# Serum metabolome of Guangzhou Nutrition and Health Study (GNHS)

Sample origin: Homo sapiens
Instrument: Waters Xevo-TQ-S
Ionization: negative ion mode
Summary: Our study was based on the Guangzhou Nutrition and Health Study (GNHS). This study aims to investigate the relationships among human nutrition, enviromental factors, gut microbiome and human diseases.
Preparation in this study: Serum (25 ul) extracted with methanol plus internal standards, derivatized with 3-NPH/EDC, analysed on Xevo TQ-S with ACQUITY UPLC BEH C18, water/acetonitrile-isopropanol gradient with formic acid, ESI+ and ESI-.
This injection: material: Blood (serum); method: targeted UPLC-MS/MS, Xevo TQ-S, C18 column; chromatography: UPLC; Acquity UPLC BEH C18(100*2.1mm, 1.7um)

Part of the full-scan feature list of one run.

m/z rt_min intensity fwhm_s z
268.000 3.67 6.8e4 3 -
243.800 3.70 5.0e3 3 -
265.000 3.72 1.9e4 3 -
264.000 3.73 4.9e4 4 -
320.096 3.78 2.6e5 3 -
288.800 3.78 3.0e3 3 -
313.900 3.80 1.4e5 3 -
268.000 3.84 2.3e3 1 -
288.800 3.87 2.2e5 3 -
265.000 3.87 2.3e4 2 -
283.800 3.87 3.9e4 3 -
237.800 3.88 1.8e5 3 -
284.000 3.88 2.3e4 3 -
208.000 3.88 5.2e4 3 -
264.000 3.89 2.0e4 2 -
208.000 3.97 1.4e4 2 -
265.000 4.01 5.3e5 2 -
208.000 4.01 4.9e3 1 -
264.000 4.05 1.5e4 6 -
355.100 4.06 9.9e3 1 -
284.000 4.10 1.9e4 3 -
264.000 4.13 2.2e4 2 -
268.000 4.13 2.8e6 2 -
208.000 4.13 1.6e4 3 -
265.000 4.14 4.9e6 2 -
284.000 4.15 2.2e5 9 -
264.000 4.20 7.3e3 3 -
253.900 4.21 1.2e4 2 -
298.000 4.22 2.4e3 1 -
208.000 4.23 9.2e3 3 -
268.000 4.24 7.6e3 1 -
252.000 4.25 1.4e5 3 -
355.100 4.28 1.6e4 2 -
268.000 4.29 5.7e3 2 -
237.800 4.30 3.6e6 3 -
268.000 4.32 7.6e3 1 -
264.000 4.33 2.7e4 1 -
268.000 4.35 7.1e3 2 -
